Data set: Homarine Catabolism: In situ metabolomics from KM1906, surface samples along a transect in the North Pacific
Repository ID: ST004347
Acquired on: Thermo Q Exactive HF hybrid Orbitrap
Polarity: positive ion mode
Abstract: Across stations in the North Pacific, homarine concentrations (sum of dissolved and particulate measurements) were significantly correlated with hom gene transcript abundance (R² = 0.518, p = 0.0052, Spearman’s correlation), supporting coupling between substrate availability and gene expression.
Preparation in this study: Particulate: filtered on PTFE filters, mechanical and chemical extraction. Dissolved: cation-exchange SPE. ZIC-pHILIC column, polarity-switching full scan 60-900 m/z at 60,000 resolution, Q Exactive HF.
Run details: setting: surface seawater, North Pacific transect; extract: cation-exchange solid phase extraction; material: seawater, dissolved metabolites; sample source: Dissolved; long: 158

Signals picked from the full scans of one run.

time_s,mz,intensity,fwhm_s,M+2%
574,520.356,2.1e4,26,-
574,314.780,1.6e4,22,-
575,196.865,5.9e4,21,-
575,143.082,2.0e4,39,-
575,166.087,1.8e4,27,-
575,158.981,1.8e4,24,-
575,286.118,1.6e4,10,-
576,198.011,6.5e4,24,-
576,214.943,4.3e4,17,-
576,256.821,3.8e4,21,-
576,233.872,2.9e4,18,-
576,173.916,2.6e4,20,-
576,458.847,2.4e4,28,-
576,160.023,1.8e4,32,-
576,193.134,1.8e4,23,-
576,123.117,1.6e4,35,-
576,250.804,1.5e4,17,-
577,141.114,6.4e4,192,-
577,241.004,2.3e4,33,-
578,148.035,5.1e4,41,-
578,216.940,2.9e4,15,-
578,153.091,2.1e4,36,-
578,289.176,1.9e4,29,-
578,200.859,1.7e4,19,-
578,102.067,1.6e4,58,-
579,351.992,4.1e4,22,-
579,409.950,2.7e4,21,-
579,200.008,2.1e4,28,-
579,157.170,2.1e4,57,-
579,133.106,2.1e4,19,-
579,209.987,1.9e4,16,-
579,291.831,1.8e4,19,-
579,213.160,1.6e4,22,-
580,205.993,2.6e4,29,-
580,198.918,1.9e4,26,-
580,189.015,1.7e4,10,-
580,212.165,1.5e4,32,-
581,244.118,4.9e4,72,-
581,116.053,2.1e4,28,-
581,110.061,1.6e4,12,-
581,198.149,1.5e4,21,-
582,151.062,4.7e4,15,-
582,382.131,2.8e4,32,-
582,125.082,1.7e4,17,-
583,98.919,1.8e4,22,-
583,89.060,1.8e4,22,-
583,133.061,1.7e4,27,-
583,158.081,1.5e4,28,-
584,147.998,3.1e4,14,-
584,278.893,1.9e4,14,-
584,235.008,1.6e4,13,-
584,243.207,1.7e4,46,-
584,352.047,1.6e4,10,-
585,120.941,2.3e4,14,-
585,155.950,1.8e4,16,-
585,148.112,1.7e4,91,-
585,237.006,1.6e4,9,-
586,340.349,1.7e4,39,-
587,146.001,9.2e4,16,-
587,276.895,4.1e4,16,-
587,187.144,3.1e4,18,-
587,311.905,2.5e4,20,-
587,196.976,2.3e4,24,-
587,221.922,2.1e4,14,-
587,141.984,1.8e4,117,-
587,333.887,1.8e4,9,-
588,414.839,1.7e4,14,-
588,680.481,1.7e4,51,-
588,198.128,1.6e4,22,-
588,122.072,1.6e4,12,-
589,336.862,3.1e4,12,-
589,202.180,2.0e4,15,-
589,285.201,1.8e4,39,-
589,186.912,1.8e4,10,-
589,157.170,1.7e4,40,-
589,158.118,1.7e4,63,-
589,258.040,1.7e4,7,-
589,284.295,1.6e4,30,-
590,220.888,2.0e4,12,-
590,411.057,1.8e4,63,-
590,186.149,1.6e4,26,-
591,124.042,3.5e4,12,-
591,234.134,1.6e4,23,-
592,178.108,3.9e4,26,-
592,160.133,3.6e4,19,-
592,136.047,2.7e4,13,-
592,198.185,1.9e4,60,-
592,222.950,1.8e4,120,-
592,227.583,1.7e4,49,-
592,266.101,1.6e4,57,-
593,314.147,1.8e4,78,-
594,167.045,3.7e4,17,-
594,106.075,1.6e4,6,-
594,68.050,1.6e4,37,-
596,146.118,3.2e4,19,-
596,244.061,1.8e4,20,-
597,318.028,1.5e4,22,-
597,92.071,1.5e4,38,-
598,212.033,4.0e4,58,-
598,162.907,1.6e4,14,-
598,187.127,1.6e4,44,-
599,188.027,3.4e4,68,-
599,256.059,3.4e4,43,-
600,189.027,1.7e4,11,-
601,193.095,2.1e4,38,-
601,210.930,1.7e4,109,-
601,198.950,1.7e4,14,-
603,237.153,1.9e4,14,-
604,290.035,2.0e4,55,-
604,122.072,1.6e4,29,-
604,153.091,1.6e4,22,-
605,193.050,2.2e4,13,-
605,188.036,2.0e4,9,-
605,142.004,1.6e4,20,-
605,188.092,1.6e4,9,-
606,253.029,3.4e4,16,-
606,319.001,1.8e4,14,-
606,199.127,1.6e4,7,-
606,166.054,4.1e4,15,-
606,102.055,2.1e4,17,-
606,86.097,1.8e4,95,-
606,126.066,1.7e4,52,-
606,207.028,1.6e4,11,-
606,360.852,1.5e4,7,-
607,166.975,2.1e4,77,-
607,239.026,1.9e4,19,-
607,74.024,1.9e4,4,-
608,110.072,3.9e4,213,-
609,152.046,9.0e4,16,-
609,143.045,4.5e4,14,-
609,196.061,2.3e4,15,-
609,224.113,2.2e4,26,-
609,164.971,1.7e4,13,-
610,257.037,2.6e4,15,-
610,430.025,1.6e4,44,-
611,224.071,1.6e4,59,-
612,191.128,1.7e4,12,-
614,291.069,3.0e4,81,-
615,160.982,1.8e4,15,-
615,360.150,1.8e4,34,-
616,117.066,2.0e4,113,-
616,136.039,1.9e4,9,-
617,154.050,5.2e4,13,-
617,152.128,1.8e4,16,-
618,195.077,3.7e4,15,-
618,223.037,2.9e4,41,-
618,360.852,1.9e4,46,-
619,381.298,1.5e4,42,-
621,159.077,1.9e4,26,-
621,301.885,1.6e4,40,-
622,90.056,6.3e4,18,-
622,230.917,3.2e4,156,-
622,297.974,1.9e4,14,-
622,212.936,1.9e4,29,-
623,357.880,2.2e4,43,-
623,151.112,1.7e4,49,-
624,250.892,1.6e4,48,-
625,411.057,1.8e4,42,-
625,354.940,1.5e4,12,-
626,106.972,2.7e4,33,-
626,147.077,1.7e4,29,-
627,112.062,9.1e4,14,-
627,319.930,1.8e4,87,-
627,153.091,1.6e4,7,-
627,106.066,1.6e4,7,-
628,479.864,2.3e4,28,-
628,367.072,1.7e4,16,-
628,155.107,1.6e4,50,-
628,300.885,9.0e4,154,-
628,134.081,4.7e4,16,-
628,126.053,3.6e4,53,-
628,162.985,2.8e4,109,-
628,203.103,2.5e4,35,-
628,149.117,2.0e4,146,-
628,91.051,1.9e4,23,-
628,176.128,1.6e4,12,-
629,202.934,1.9e4,62,-
629,114.067,1.9e4,33,-
630,315.921,5.9e4,50,-
630,162.076,3.0e4,21,-
630,322.868,2.2e4,44,-
630,318.896,2.1e4,132,-
631,274.911,3.3e4,39,-
631,314.887,2.4e4,62,-
631,304.900,1.9e4,21,-
631,184.920,1.8e4,17,-
631,333.056,1.7e4,35,-
632,420.333,1.7e4,8,-
632,457.880,1.6e4,16,-
632,354.940,1.5e4,20,-
633,97.017,7.0e4,111,-
633,202.180,2.0e4,70,-
633,94.046,1.7e4,11,-
634,163.937,2.3e4,25,-
635,141.955,4.3e4,22,-
635,164.092,1.6e4,21,-
636,112.095,1.8e4,44,-
636,215.961,1.6e4,7,-
637,140.082,2.6e4,62,-
638,294.952,8.5e4,175,-
638,124.039,3.1e4,17,-
639,121.076,2.0e4,84,-
639,356.280,1.7e4,49,-
640,212.986,1.6e4,42,-
640,140.980,1.6e4,13,-
641,245.021,2.0e4,17,-
642,216.097,3.2e4,9,-
642,164.030,2.5e4,12,-
642,108.081,1.9e4,115,-
642,125.082,1.6e4,24,-
643,120.066,6.5e4,21,-
643,176.092,5.8e4,32,-
643,252.145,4.9e4,17,-
643,267.003,2.5e4,14,-
643,131.082,1.7e4,8,-
644,296.918,2.2e4,80,-
644,199.054,2.1e4,103,-
644,164.982,2.1e4,77,-
644,274.937,1.9e4,35,-
647,92.071,2.1e4,26,-
648,298.909,3.0e4,54,-
648,374.854,1.8e4,70,-
648,102.055,1.7e4,27,-
648,105.034,1.7e4,29,-
648,140.144,1.5e4,18,-
648,227.584,1.8e4,10,-
648,246.099,1.6e4,16,-
649,291.994,1.6e4,13,-
651,124.041,2.8e4,12,-
651,358.877,2.2e4,127,-
651,438.830,2.2e4,55,-
651,101.060,2.1e4,45,-
651,259.951,1.9e4,34,-
651,241.004,1.7e4,8,-
652,179.074,6.1e4,14,-
652,318.939,2.0e4,18,-
652,164.971,1.8e4,39,-
652,212.936,1.5e4,25,-
653,288.290,1.7e4,27,-
655,249.962,1.9e4,73,-
655,158.118,1.6e4,12,-
656,148.112,1.6e4,22,-
657,107.967,4.0e4,130,-
657,243.002,3.3e4,15,-
657,73.085,2.0e4,12,-
657,181.123,1.9e4,47,-
658,276.978,3.7e4,19,-
658,278.012,3.3e4,18,-
659,213.074,4.8e4,19,-
659,84.058,4.2e4,19,-
659,245.113,3.8e4,16,-
659,332.985,3.7e4,18,-
659,254.101,2.8e4,17,-
659,282.995,1.9e4,19,-
659,188.948,1.9e4,137,-
659,211.006,1.8e4,13,-
659,142.948,1.8e4,16,-
659,201.038,1.7e4,15,-
659,160.181,1.5e4,28,-
660,314.887,2.0e4,6,-
660,366.110,1.7e4,12,-
661,179.056,5.8e4,17,-
661,171.051,2.9e4,17,-
662,156.077,9.3e4,27,-
662,193.053,7.6e4,17,-
662,177.030,6.6e4,18,-
662,243.109,1.9e4,15,-
662,126.066,1.8e4,50,-
662,101.080,1.7e4,26,-
663,197.097,4.0e4,17,-
663,195.029,2.7e4,17,-
663,479.865,1.7e4,32,-
664,212.040,6.2e4,17,-
664,196.062,2.8e4,17,-
664,230.065,1.7e4,32,-
664,389.977,1.6e4,20,-
664,198.149,1.6e4,75,-
665,110.072,6.1e4,44,-
665,134.101,5.0e4,16,-
665,343.055,3.7e4,14,-
665,132.043,3.2e4,17,-
665,396.395,1.6e4,38,-
665,367.995,1.6e4,15,-
665,354.099,3.1e4,89,-
665,288.060,2.8e4,10,-
665,114.067,1.8e4,38,-
667,369.958,3.0e4,14,-
667,147.074,2.7e4,16,-
667,129.041,2.6e4,13,-
667,420.333,2.1e4,56,-
667,222.114,2.1e4,13,-
667,353.936,1.9e4,78,-
667,209.021,1.7e4,9,-
667,250.047,3.9e4,11,-
667,176.007,2.0e4,11,-
667,227.584,1.7e4,38,-
667,174.994,1.6e4,28,-
667,384.359,1.6e4,22,-
668,151.062,6.0e4,13,-
668,335.979,4.5e4,117,-
668,325.033,2.6e4,10,-
668,273.959,2.2e4,11,-
668,225.087,2.1e4,14,-
668,556.843,1.7e4,30,-
668,128.082,1.7e4,64,-
668,92.071,1.6e4,23,-
668,456.884,1.5e4,39,-
669,214.004,8.0e4,18,-
669,218.045,6.4e4,15,-
669,215.038,4.3e4,15,-
669,171.074,4.2e4,14,-
669,186.953,4.0e4,134,-
669,234.070,1.8e4,22,-
669,102.067,1.7e4,48,-
669,196.976,1.5e4,71,-
670,214.984,2.9e4,103,-
670,357.880,2.3e4,85,-
670,233.036,1.9e4,8,-
670,319.968,1.6e4,7,-
670,94.046,1.6e4,21,-
671,279.976,3.3e4,16,-
671,234.134,1.6e4,39,-
672,105.043,7.9e4,143,-
672,129.066,2.4e4,22,-
672,178.123,1.6e4,22,-
672,189.985,1.6e4,15,-
673,249.013,3.1e4,15,-
673,116.053,1.6e4,64,-
673,155.107,1.6e4,48,-
674,278.995,3.7e4,133,-
675,316.189,3.7e4,149,-
675,77.039,2.4e4,67,-
675,680.481,1.7e4,17,-
675,360.181,1.7e4,29,-
676,356.881,9.3e4,157,-
676,300.977,4.3e4,128,-
676,146.092,3.9e4,7,-
676,176.034,2.5e4,12,-
676,457.880,1.6e4,24,-
677,374.854,2.2e4,65,-
677,333.056,1.6e4,10,-
678,209.048,5.9e4,17,-
678,375.888,3.6e4,73,-
678,416.848,2.9e4,66,-
678,187.127,1.8e4,17,-
679,334.090,2.2e4,29,-
679,375.117,1.7e4,28,-
679,113.071,1.7e4,21,-
680,275.928,5.9e4,39,-
680,142.948,1.8e4,27,-
681,210.998,4.3e4,16,-
681,353.906,3.8e4,86,-
681,200.968,2.8e4,25,-
681,212.936,2.1e4,16,-
681,198.185,1.9e4,58,-
681,381.298,1.8e4,71,-
681,259.951,1.8e4,37,-
681,318.939,1.7e4,34,-
682,232.980,1.7e4,14,-
682,160.023,1.6e4,36,-
683,194.045,9.4e4,15,-
684,329.280,1.7e4,15,-
685,146.093,7.1e4,16,-
685,279.903,3.7e4,74,-
685,322.868,2.5e4,40,-
685,354.940,1.9e4,15,-
685,277.961,1.5e4,7,-
685,378.863,4.8e4,38,-
687,171.960,2.5e4,88,-
688,380.859,3.1e4,23,-
688,169.059,1.9e4,18,-
688,302.882,1.5e4,25,-
689,268.250,3.2e4,165,-
690,84.045,2.4e4,15,-
690,238.986,1.7e4,61,-
690,282.119,1.7e4,11,-
690,301.885,1.7e4,18,-
691,130.050,8.3e4,19,-
692,195.122,1.9e4,9,-
693,103.051,3.7e4,14,-
693,392.961,1.8e4,14,-
693,318.028,1.6e4,9,-
694,103.062,4.9e4,29,-
694,216.095,3.5e4,59,-
694,531.992,1.7e4,13,-
695,161.009,2.8e4,62,-
695,652.934,2.0e4,13,-
695,213.160,1.5e4,37,-
696,155.043,3.1e4,12,-
696,412.994,2.1e4,18,-
696,481.003,1.9e4,13,-
696,97.065,1.6e4,9,-
697,139.027,6.0e4,62,-
697,206.103,5.8e4,17,-
697,509.011,3.6e4,13,-
697,530.993,3.6e4,17,-
697,133.061,2.8e4,24,-
697,749.068,2.7e4,12,-
697,556.989,2.6e4,12,-
697,161.129,2.0e4,108,-
